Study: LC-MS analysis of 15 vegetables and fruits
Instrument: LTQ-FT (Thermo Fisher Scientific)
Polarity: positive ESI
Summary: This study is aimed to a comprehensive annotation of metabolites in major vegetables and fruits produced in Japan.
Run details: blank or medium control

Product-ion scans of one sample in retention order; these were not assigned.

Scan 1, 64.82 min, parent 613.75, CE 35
**S (above 40% of base peak)** 596.15	455.05	307.20	567.24	396.93	309.15
**M (10-40%)** 306.45	415.25	285.60	221.06

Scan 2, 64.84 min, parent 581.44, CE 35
**S (above 40% of base peak)** 563.03	535.19
**M (10-40%)** 560.58	564.55	482.28	517.99	521.31	213.19	444.03	571.31

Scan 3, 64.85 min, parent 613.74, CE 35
**S (above 40% of base peak)** 595.36	567.81	535.96	307.26
**M (10-40%)** 584.14	415.27	404.84	583.29	613.58	305.56

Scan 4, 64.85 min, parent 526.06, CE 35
**S (above 40% of base peak)** 508.24	507.61	509.36	327.23	367.21	484.85	467.67	293.05	353.27	495.71

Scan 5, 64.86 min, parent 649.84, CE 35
**S (above 40% of base peak)** 631.78	649.52	632.40
**M (10-40%)** 604.40	630.93	613.21	325.27	585.98	573.12	439.46

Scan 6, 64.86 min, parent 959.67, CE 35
**S (above 40% of base peak)** 941.25
**M (10-40%)** 785.21	904.72	512.46	939.44

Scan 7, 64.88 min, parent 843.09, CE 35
**S (above 40% of base peak)** 824.66	796.90	842.98	688.92
**M (10-40%)** 726.49	511.84	387.17	313.17	839.32	746.90

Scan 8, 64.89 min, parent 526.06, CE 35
**S (above 40% of base peak)** 509.16	508.34	507.32	367.09	327.17
**M (10-40%)** 221.24	490.44	307.17	468.23	385.09

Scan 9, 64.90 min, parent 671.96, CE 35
**S (above 40% of base peak)** 653.17	512.99
**M (10-40%)** 636.11	654.09	366.94	625.70	585.47	574.96	300.38	483.61

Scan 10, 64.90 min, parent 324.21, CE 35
**S (above 40% of base peak)** 269.11
**M (10-40%)** 268.13	307.19
**W (below 10%)** 308.42	213.10	211.21	224.96	289.23	134.91	247.28

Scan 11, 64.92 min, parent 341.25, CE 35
**S (above 40% of base peak)** 325.30
**W (below 10%)** 307.29

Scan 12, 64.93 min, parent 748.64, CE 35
**S (above 40% of base peak)** 740.63	730.18	693.69	702.69
**M (10-40%)** 585.72	683.39	646.11	701.67	725.48	679.01

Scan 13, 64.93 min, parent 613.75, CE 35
**S (above 40% of base peak)** 595.34	550.88	307.50	454.92	306.35	473.41	309.30	576.11	567.84	429.43

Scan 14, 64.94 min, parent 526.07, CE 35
**S (above 40% of base peak)** 508.10	509.23	384.77
**M (10-40%)** 366.96	237.21	517.54	253.10	278.26	350.79	327.35

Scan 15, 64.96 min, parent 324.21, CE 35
**S (above 40% of base peak)** 268.08
**W (below 10%)** 212.07

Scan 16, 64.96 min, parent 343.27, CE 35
**S (above 40% of base peak)** 325.19
**W (below 10%)** 307.21

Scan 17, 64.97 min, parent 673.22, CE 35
**S (above 40% of base peak)** 654.44	542.73	655.40	439.33	533.40
**M (10-40%)** 637.50	311.20	511.31	381.29	566.82

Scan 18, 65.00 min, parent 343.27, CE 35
**S (above 40% of base peak)** 325.22
**W (below 10%)** 307.20

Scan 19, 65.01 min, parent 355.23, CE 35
**S (above 40% of base peak)** 337.20	313.74
**W (below 10%)** 309.24	331.40	327.19	319.09	281.24	243.23	255.24	295.26

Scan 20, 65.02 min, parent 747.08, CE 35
**S (above 40% of base peak)** 492.74	407.17	588.53	724.45	738.46	656.18	650.97	728.49	701.02	513.29

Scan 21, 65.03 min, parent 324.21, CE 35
**S (above 40% of base peak)** 268.11
**W (below 10%)** 211.97

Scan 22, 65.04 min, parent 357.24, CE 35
**S (above 40% of base peak)** 339.27
**W (below 10%)** 321.27	315.85	263.20	311.23	245.26

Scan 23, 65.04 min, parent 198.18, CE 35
**S (above 40% of base peak)** 96.80	82.96	68.78	94.94	80.91	106.94	113.99	92.84	110.98
**M (10-40%)** 121.02

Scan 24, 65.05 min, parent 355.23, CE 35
**S (above 40% of base peak)** 337.20	313.78
**W (below 10%)** 331.48	327.33	319.19	309.14	243.32	267.07	261.14	157.03

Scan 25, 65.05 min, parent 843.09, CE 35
**S (above 40% of base peak)** 824.29	571.60
**M (10-40%)** 507.53	510.96	835.16	825.03	736.89	802.00	806.40	711.02

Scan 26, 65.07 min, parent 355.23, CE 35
**S (above 40% of base peak)** 337.27
**M (10-40%)** 313.73
**W (below 10%)** 331.72	327.16	309.39	297.11	261.23	319.28	267.00

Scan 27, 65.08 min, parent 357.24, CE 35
**S (above 40% of base peak)** 339.21
**W (below 10%)** 321.29	315.86	263.23	241.06	245.22

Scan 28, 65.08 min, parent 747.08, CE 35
**S (above 40% of base peak)** 729.29	701.86	730.54
**M (10-40%)** 710.75	725.64	435.26	657.58	556.39	397.21	731.27

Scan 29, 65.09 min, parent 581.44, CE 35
**S (above 40% of base peak)** 564.11	563.25	571.94	479.92	521.16	395.84
**M (10-40%)** 227.44	492.18	447.46	467.79

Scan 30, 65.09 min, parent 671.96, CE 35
**S (above 40% of base peak)** 613.24	639.50	649.29	486.84	455.17
**M (10-40%)** 567.30	653.21	512.91	265.27	221.16

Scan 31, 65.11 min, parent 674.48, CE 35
**S (above 40% of base peak)** 655.98	657.15	638.19	563.19	633.05	352.88
**M (10-40%)** 441.20	517.19	498.85	660.24

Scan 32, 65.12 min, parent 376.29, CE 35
**S (above 40% of base peak)** 358.25	359.08	340.97
**M (10-40%)** 334.87	327.16	305.47	238.09	246.33	331.41	352.89

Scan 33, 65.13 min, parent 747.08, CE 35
**S (above 40% of base peak)** 684.84	714.57	626.78	409.43	681.16	727.51	682.88	645.96
**M (10-40%)** 414.42	487.40

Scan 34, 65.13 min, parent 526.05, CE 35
**S (above 40% of base peak)** 327.27	508.34	507.04	509.32	239.31	502.88	483.02
**M (10-40%)** 466.84	490.38	309.30

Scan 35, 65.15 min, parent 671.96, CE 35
**S (above 40% of base peak)** 653.40	625.48
**M (10-40%)** 484.62	426.06	581.11	626.47	361.25	627.30	455.34	635.16

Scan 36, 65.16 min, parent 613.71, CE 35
**S (above 40% of base peak)** 595.45	307.40	305.50	347.23	349.47	571.43	579.91	569.24	473.47	596.19

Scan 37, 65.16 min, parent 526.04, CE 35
**S (above 40% of base peak)** 353.10	367.02	509.22	507.61	508.57	466.90	323.31
**M (10-40%)** 465.30	384.11	505.78

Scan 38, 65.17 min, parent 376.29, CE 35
**S (above 40% of base peak)** 358.42	359.34	341.07	305.36	327.13
**M (10-40%)** 313.05	340.33	334.64	292.30	354.06

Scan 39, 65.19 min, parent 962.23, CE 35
**S (above 40% of base peak)** 944.47	907.61	903.72
**M (10-40%)** 745.81	309.13

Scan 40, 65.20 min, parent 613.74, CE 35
**S (above 40% of base peak)** 349.27	307.59	455.09	590.66	305.38	293.23	604.98	371.29	595.31	265.28

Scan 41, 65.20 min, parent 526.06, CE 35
**S (above 40% of base peak)** 508.18	509.18	308.93	367.12
**M (10-40%)** 327.24	465.09	485.31	353.31	422.51	450.53

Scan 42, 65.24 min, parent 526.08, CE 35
**S (above 40% of base peak)** 508.88	507.92	367.12	507.13
**M (10-40%)** 465.24	327.20	431.90	517.23	484.77	501.45

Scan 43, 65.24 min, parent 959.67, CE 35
**S (above 40% of base peak)** 941.23	742.73
**M (10-40%)** 942.56

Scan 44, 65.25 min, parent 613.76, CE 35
**S (above 40% of base peak)** 415.39	595.54	613.65	421.17	307.45	427.37	455.08	553.91	585.25
**M (10-40%)** 555.22

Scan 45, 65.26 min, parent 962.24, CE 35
**S (above 40% of base peak)** 926.25	641.23
**M (10-40%)** 829.89	792.05

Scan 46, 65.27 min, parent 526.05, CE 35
**S (above 40% of base peak)** 507.24	509.21	508.26	327.26	512.79	367.24
**M (10-40%)** 341.05	274.11	467.22	451.12

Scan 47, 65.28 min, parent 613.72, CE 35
**S (above 40% of base peak)** 596.04	307.41	595.10	455.01	415.36	267.53	308.59	369.48	349.32	553.35

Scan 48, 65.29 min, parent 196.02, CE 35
**S (above 40% of base peak)** 154.91	178.15
**M (10-40%)** 184.33	175.39	139.07	153.78	137.98	160.06	88.68	168.12

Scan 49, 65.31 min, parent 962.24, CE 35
**S (above 40% of base peak)** 952.33	673.21	915.75
**M (10-40%)** 945.72	629.54	636.46	499.62	959.26	905.50	944.70

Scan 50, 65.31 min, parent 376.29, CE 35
**S (above 40% of base peak)** 359.12	358.01	341.29	327.16	334.49
**M (10-40%)** 344.42	305.36	340.29	333.10	318.18

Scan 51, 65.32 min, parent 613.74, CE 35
**S (above 40% of base peak)** 595.23	307.27	349.56	415.22	584.62	567.40	613.80	569.36	301.13
**M (10-40%)** 305.31

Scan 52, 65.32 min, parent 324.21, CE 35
**S (above 40% of base peak)** 269.21
**M (10-40%)** 268.14	307.17
**W (below 10%)** 247.16	289.10	267.19	308.34	265.27

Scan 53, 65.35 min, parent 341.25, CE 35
**S (above 40% of base peak)** 325.22
**W (below 10%)** 307.22

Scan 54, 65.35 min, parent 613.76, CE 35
**S (above 40% of base peak)** 595.46	455.12	567.29
**M (10-40%)** 555.51	307.27	596.37	554.71	264.97	613.67	381.33

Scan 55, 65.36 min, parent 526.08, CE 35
**S (above 40% of base peak)** 508.88	507.70
**M (10-40%)** 309.08	484.57	279.27	499.43	479.55	327.01	223.35	369.31

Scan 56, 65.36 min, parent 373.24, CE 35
**S (above 40% of base peak)** 355.06
**M (10-40%)** 337.41	281.29	313.21
**W (below 10%)** 356.22	279.28	326.74	335.34	133.96	327.40

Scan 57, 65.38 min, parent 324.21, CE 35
**S (above 40% of base peak)** 268.12
**W (below 10%)** 212.12

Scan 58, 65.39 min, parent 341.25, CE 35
**S (above 40% of base peak)** 325.21
**W (below 10%)** 307.32

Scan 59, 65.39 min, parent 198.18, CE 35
**S (above 40% of base peak)** 82.88	96.88	106.95	68.92	120.99	92.97
**M (10-40%)** 110.99	80.89	94.90	100.00

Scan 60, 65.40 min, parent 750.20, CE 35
**S (above 40% of base peak)** 732.13	740.35	703.63	732.85	575.13
**M (10-40%)** 697.75	730.63	433.30	652.66	467.25
